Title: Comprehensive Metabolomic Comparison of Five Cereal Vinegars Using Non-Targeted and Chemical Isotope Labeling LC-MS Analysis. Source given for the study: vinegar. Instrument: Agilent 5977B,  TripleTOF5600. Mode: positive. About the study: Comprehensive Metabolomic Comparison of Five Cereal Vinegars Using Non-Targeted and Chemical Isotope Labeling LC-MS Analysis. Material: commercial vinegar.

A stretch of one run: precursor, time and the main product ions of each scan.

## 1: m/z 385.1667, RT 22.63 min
56.9464 [68] | 72.9381 [77] | 79.0511 [21]
100.9709 [36] | 124.9684 [54] | 126.9441 [81]
126.9784 [27] | 153.0027 [97] | 155.0115 [15]
161.0019 [92] | 171.0115 [63] | 179.0113 [113]
179.0255 [48] | 181.0322 [137] | 197.0215 [101]
209.0284 [200] | 225.0105 [135] | 225.0231 [81]
227.0375 [999] | 237.0191 [120] | 238.0365 [278]
239.0342 [296] | 241.0122 [56] | 241.0287 [93]
245.0488 [19] | 245.0582 [56] | 255.0340 [154]
255.1219 [38] | 256.0390 [58] | 331.1318 [44]
349.1443 [326] | 350.2985 [112] | 367.1532 [161]
367.2069 [23] | 367.3123 [23] | 369.1959 [46]

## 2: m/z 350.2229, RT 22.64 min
55.0588 [28] | 57.0758 [57] | 65.0418 [101]
67.0570 [216] | 71.0889 [85] | 81.0722 [294]
86.0701 [93] | 92.0573 [48] | 95.0883 [37]
109.0992 [79] | 113.0971 [27] | 119.0854 [110]
121.1036 [110] | 125.0939 [28] | 147.1201 [183]
149.1296 [31] | 151.0799 [92] | 155.1059 [422]
156.1108 [63] | 157.1087 [63] | 167.0376 [65]
169.1187 [33] | 181.0409 [67] | 181.0572 [388]
211.0524 [146] | 211.0672 [999] | 225.0709 [113]
229.0747 [114] | 239.0596 [58] | 240.0687 [97]
279.2286 [482] | 279.2400 [126] | 295.2270 [129]
297.2419 [87] | 333.1730 [527]

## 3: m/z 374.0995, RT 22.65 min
73.0461 [563] | 74.0479 [42] | 87.0509 [91]
175.1397 [194] | 251.9953 [232] | 252.9584 [155]
252.9716 [233] | 253.9717 [389] | 268.0061 [999]
268.9938 [280] | 269.0017 [240] | 269.9975 [802]
284.0572 [658] | 303.2242 [255] | 358.0683 [831]

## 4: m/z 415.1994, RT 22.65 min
82.9842 [15] | 110.9774 [14] | 163.0338 [21]
168.0111 [14] | 181.0535 [69] | 195.0635 [34]
196.9920 [15] | 197.0142 [30] | 209.0485 [27]
211.0646 [197] | 229.0672 [20] | 239.0558 [40]
240.0597 [59] | 279.2347 [14] | 297.2419 [19]
323.2179 [15] | 333.1791 [162] | 341.1936 [15]
351.1779 [40] | 351.1964 [51] | 369.1917 [999]
387.2122 [21]

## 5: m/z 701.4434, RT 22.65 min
211.0644 [39] | 225.0840 [41] | 361.2861 [193]
369.1898 [234] | 369.2063 [52] | 370.2060 [195]
371.2119 [999] | 371.2415 [222] | 701.4392 [178]

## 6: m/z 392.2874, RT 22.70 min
57.0719 [39] | 121.0305 [57] | 122.0358 [46]
149.0221 [999] | 150.0280 [704] | 167.0328 [108]
271.0043 [17]

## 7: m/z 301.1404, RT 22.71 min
91.0543 [50] | 283.0524 [118] | 285.0563 [59]
301.1403 [999]

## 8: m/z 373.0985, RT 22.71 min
73.0474 [229] | 74.0479 [30] | 74.0543 [34]
75.0482 [26] | 95.0822 [39] | 135.0104 [52]
149.0691 [12] | 162.9686 [13] | 178.9589 [13]
180.9629 [54] | 224.9346 [45] | 227.0476 [45]
250.9690 [32] | 250.9795 [212] | 250.9979 [32]
251.9605 [190] | 252.9674 [333] | 267.0047 [252]
267.0266 [49] | 267.9937 [82] | 268.0132 [49]
268.9988 [999] | 270.9625 [49] | 281.0508 [50]
283.0518 [193] | 287.0159 [17] | 357.0695 [338]

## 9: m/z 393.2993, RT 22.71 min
135.0812 [46] | 149.0210 [203] | 150.0273 [130]
151.0281 [65] | 281.1715 [178] | 311.1525 [47]
311.1730 [47] | 375.3011 [669] | 393.2974 [999]

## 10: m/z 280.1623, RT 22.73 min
58.0802 [20] | 65.0419 [85] | 66.0419 [14]
87.0416 [33] | 121.0282 [116] | 122.0324 [48]
149.0242 [999] | 150.0268 [912] | 201.0452 [105]
202.0447 [131]

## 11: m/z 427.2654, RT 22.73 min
161.0850 [19] | 337.2333 [999]

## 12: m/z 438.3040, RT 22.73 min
93.0660 [114] | 131.0848 [135] | 133.1005 [102]
148.0851 [108] | 238.1419 [46] | 274.1836 [196]
345.2705 [439] | 420.2804 [363] | 420.2975 [999]

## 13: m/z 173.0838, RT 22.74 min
55.0554 [98] | 55.9386 [197] | 60.9984 [103]
67.9348 [163] | 69.0492 [110] | 71.0621 [464]
72.9390 [75] | 76.0238 [326] | 88.0193 [41]
90.9034 [999] | 103.0358 [67] | 131.9219 [202]
132.0013 [101] | 173.0841 [492]

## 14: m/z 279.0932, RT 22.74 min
57.0741 [14] | 65.0414 [52] | 77.0415 [13]
93.0354 [46] | 121.0290 [138] | 149.0240 [999]
173.0480 [15] | 183.0393 [17] | 201.0486 [84]
217.0519 [11] | 279.0930 [117]

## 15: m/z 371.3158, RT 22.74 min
71.0885 [22] | 73.0492 [280] | 83.0543 [19]
101.0616 [17] | 111.0456 [36] | 129.0559 [58]
133.0091 [12] | 133.0176 [17] | 134.9904 [13]
147.0650 [18] | 149.0380 [37] | 178.9677 [35]
191.0016 [67] | 192.9769 [35] | 198.0766 [12]
205.0155 [34] | 206.9910 [19] | 207.0105 [25]
207.0290 [40] | 207.0422 [12] | 222.9364 [127]
248.9932 [162] | 250.9669 [545] | 252.9485 [21]
259.1977 [14] | 265.0216 [162] | 266.1593 [27]
267.0002 [999] | 268.9739 [38] | 281.0515 [172]
285.0113 [53] | 339.0380 [12] | 355.0718 [320]

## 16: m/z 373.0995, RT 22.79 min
73.0470 [333] | 74.0497 [92] | 75.0472 [138]
81.0656 [12] | 91.0576 [38] | 95.0849 [26]
133.0191 [15] | 135.0155 [46] | 147.0624 [65]
149.0453 [49] | 180.9589 [36] | 206.9979 [57]
209.0227 [77] | 222.9344 [60] | 224.9348 [100]
248.9939 [84] | 249.9881 [42] | 250.9596 [42]
250.9690 [169] | 251.9678 [106] | 251.9846 [106]
252.9617 [550] | 265.0237 [87] | 266.9803 [98]
266.9991 [456] | 267.9987 [33] | 268.9945 [999]
283.0495 [302] | 283.0746 [22] | 287.0012 [180]
357.0341 [75] | 357.0687 [766] | 357.0994 [50]

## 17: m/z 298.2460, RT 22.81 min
67.0579 [72] | 73.0459 [75] | 74.0511 [95]
107.0863 [91] | 170.1008 [115] | 180.0119 [30]
186.0882 [120] | 192.0004 [184] | 204.0013 [126]
205.0145 [158] | 206.0270 [32] | 207.0371 [32]
208.0282 [64] | 248.9950 [104] | 249.9862 [384]
250.0008 [262] | 266.0196 [702] | 282.0455 [999]
282.0719 [148]

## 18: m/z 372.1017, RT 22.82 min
73.0480 [337] | 74.0500 [73] | 101.0575 [31]
102.0622 [47] | 133.0115 [85] | 147.0616 [28]
147.0711 [37] | 147.0767 [47] | 149.0432 [28]
150.0450 [71] | 151.0756 [57] | 179.9571 [31]
207.0408 [44] | 208.0312 [67] | 209.1932 [33]
222.9271 [46] | 223.9389 [46] | 224.0548 [69]
248.9926 [55] | 249.9893 [261] | 250.9715 [207]
251.9689 [445] | 256.8187 [37] | 266.0152 [88]
266.9793 [38] | 266.9955 [151] | 267.0102 [214]
267.9990 [999] | 268.9763 [63] | 269.9818 [51]
281.0572 [39] | 282.0580 [220] | 319.2325 [69]
340.0536 [28] | 355.0585 [44] | 356.0739 [543]

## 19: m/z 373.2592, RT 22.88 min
73.0495 [245] | 75.0451 [106] | 79.0559 [44]
81.0725 [105] | 83.0520 [67] | 109.0698 [77]
111.0455 [39] | 133.0133 [56] | 135.0146 [107]
147.0623 [59] | 151.0457 [60] | 178.9638 [49]
180.9655 [49] | 207.0360 [70] | 222.9448 [146]
250.9874 [300] | 251.9790 [58] | 252.9704 [545]
253.1890 [39] | 261.2258 [79] | 265.0271 [60]
267.0005 [220] | 267.0151 [260] | 267.9960 [120]
268.0089 [60] | 268.9951 [999] | 279.2269 [61]
282.0426 [62] | 283.0562 [185] | 287.0059 [62]
295.2227 [210] | 301.0611 [85] | 325.2488 [110]
355.2896 [69] | 357.0551 [104] | 357.0744 [484]

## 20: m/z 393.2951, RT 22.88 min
149.0222 [565] | 149.0362 [97] | 150.0236 [146]
150.0288 [65] | 151.0241 [229] | 156.8917 [100]
167.0280 [309] | 202.8871 [38] | 224.1074 [40]
231.1110 [162] | 281.2267 [89] | 339.2716 [49]
393.2965 [999]

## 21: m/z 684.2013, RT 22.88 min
73.0489 [35] | 147.0599 [66] | 207.0308 [344]
221.0768 [142] | 267.0077 [45] | 281.0526 [183]
324.9943 [99] | 341.0190 [693] | 353.2376 [51]
354.2256 [77] | 354.2478 [103] | 355.0804 [193]
429.0671 [170] | 429.0992 [694] | 684.2010 [999]

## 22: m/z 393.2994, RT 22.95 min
67.0532 [94] | 79.0572 [102] | 91.0554 [328]
125.0573 [64] | 149.0254 [874] | 150.0290 [842]
151.0258 [211] | 175.1094 [227] | 227.1759 [173]
245.1738 [179] | 245.1893 [179] | 245.2003 [90]
255.1734 [366] | 273.1868 [663] | 281.1663 [96]
375.2949 [999] | 375.3192 [555]

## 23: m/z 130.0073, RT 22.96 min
50.0158 [67] | 50.0213 [84] | 51.0258 [430]
55.9358 [273] | 56.0531 [177] | 60.9891 [376]
68.9671 [20] | 71.9332 [80] | 74.0174 [20]
75.0255 [41] | 76.0381 [62] | 77.0407 [999]
84.0464 [475] | 84.0842 [65] | 88.9778 [67]
98.9778 [71] | 103.0494 [36] | 103.0559 [156]
128.0539 [268]

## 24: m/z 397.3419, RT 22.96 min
55.9369 [81] | 84.0823 [50] | 86.0988 [189]
178.1187 [145] | 230.1133 [41] | 259.1259 [131]
265.1753 [176] | 337.2134 [50] | 379.2969 [106]
379.3156 [79] | 379.3360 [999]

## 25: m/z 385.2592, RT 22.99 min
81.0700 [75] | 83.0470 [38] | 85.0648 [77]
147.1188 [101] | 253.0477 [199] | 253.0641 [265]
259.2008 [201] | 295.2226 [287] | 367.1363 [240]
367.1619 [999]

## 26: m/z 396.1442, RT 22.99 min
105.0428 [94] | 105.0681 [23] | 202.1169 [130]
230.1208 [138] | 258.1020 [146] | 258.1125 [620]
278.0208 [114] | 308.8399 [40] | 396.1429 [999]

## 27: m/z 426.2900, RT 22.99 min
86.0929 [24] | 253.0621 [41] | 367.1700 [98]
426.2953 [999]

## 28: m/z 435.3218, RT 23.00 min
67.0562 [48] | 91.0585 [19] | 95.0876 [38]
128.1078 [166] | 143.0781 [47] | 273.1909 [65]
344.2520 [255] | 417.2835 [160] | 417.3032 [360]
417.3170 [480] | 435.3174 [999]

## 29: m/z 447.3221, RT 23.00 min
97.0880 [40] | 100.0767 [151] | 129.0716 [46]
140.1099 [167] | 330.2434 [73] | 331.1434 [385]
343.0172 [37] | 360.2520 [230] | 429.3039 [84]
447.3206 [999]

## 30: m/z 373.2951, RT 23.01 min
73.0470 [351] | 74.0525 [53] | 75.0489 [73]
93.0693 [15] | 133.0117 [71] | 151.0429 [85]
179.9645 [62] | 190.9956 [63] | 192.9970 [106]
193.0088 [21] | 209.0217 [133] | 222.9382 [103]
224.9396 [253] | 248.9827 [121] | 250.9700 [145]
250.9850 [243] | 251.9712 [170] | 252.9652 [631]
266.9874 [88] | 267.0025 [74] | 267.0182 [25]
267.9944 [251] | 268.9963 [999] | 279.2234 [192]
281.0499 [77] | 282.0498 [26] | 283.0407 [52]
283.0579 [77] | 286.9995 [104] | 357.0675 [765]

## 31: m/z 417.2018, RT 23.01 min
81.0331 [108] | 134.0628 [28] | 160.0736 [91]
246.1078 [999] | 251.0524 [114] | 274.1061 [537]
313.1069 [85]

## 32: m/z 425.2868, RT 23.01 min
105.0667 [18] | 158.9703 [8] | 335.2194 [120]
353.2295 [168] | 425.2824 [999]

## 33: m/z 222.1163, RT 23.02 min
56.9686 [224] | 72.9407 [217] | 81.9363 [77]
87.0460 [999] | 110.0603 [44] | 130.8994 [194]
148.1159 [51] | 158.1005 [106] | 180.9561 [57]

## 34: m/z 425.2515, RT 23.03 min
195.0917 [262] | 335.2123 [515] | 335.2244 [458]
353.2332 [999]

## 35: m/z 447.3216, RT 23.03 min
67.0567 [82] | 69.0679 [36] | 88.0801 [81]
140.1050 [51] | 147.0803 [104] | 149.0205 [70]
158.1161 [90] | 217.0869 [84] | 330.2450 [26]
331.1611 [78] | 429.2364 [59] | 447.3235 [999]

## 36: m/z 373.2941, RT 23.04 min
73.0485 [374] | 74.0460 [25] | 75.0436 [93]
81.0741 [39] | 109.0654 [30] | 180.9631 [135]
207.0107 [21] | 209.0216 [21] | 224.9453 [86]
250.9596 [46] | 250.9865 [228] | 251.9747 [137]
252.9702 [444] | 259.2145 [69] | 267.0027 [352]
268.0042 [294] | 268.9970 [999] | 269.9804 [24]
270.9832 [379] | 283.0461 [145] | 308.2630 [101]
355.2896 [81] | 357.0564 [312] | 357.0793 [203]

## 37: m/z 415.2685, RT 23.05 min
55.0606 [13] | 163.0405 [67] | 225.0830 [264]
237.0836 [258] | 279.2285 [236] | 333.1699 [97]
351.1702 [132] | 351.1870 [297] | 369.1905 [999]
370.1304 [34] | 415.2638 [162]

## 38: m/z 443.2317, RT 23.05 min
167.0308 [217] | 241.0613 [174] | 317.1815 [698]
335.1718 [102] | 335.1925 [102] | 353.1825 [421]
353.1958 [315] | 353.2117 [999] | 365.3160 [321]
425.3287 [115]

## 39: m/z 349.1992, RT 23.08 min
65.0411 [37] | 81.0681 [126] | 91.0570 [399]
141.1264 [249] | 149.0259 [57] | 296.2235 [760]
349.2027 [999]

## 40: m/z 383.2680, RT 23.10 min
53.0411 [60] | 72.0808 [61] | 79.0522 [37]
348.2528 [192] | 348.2901 [999] | 365.2860 [79]
365.3152 [804]
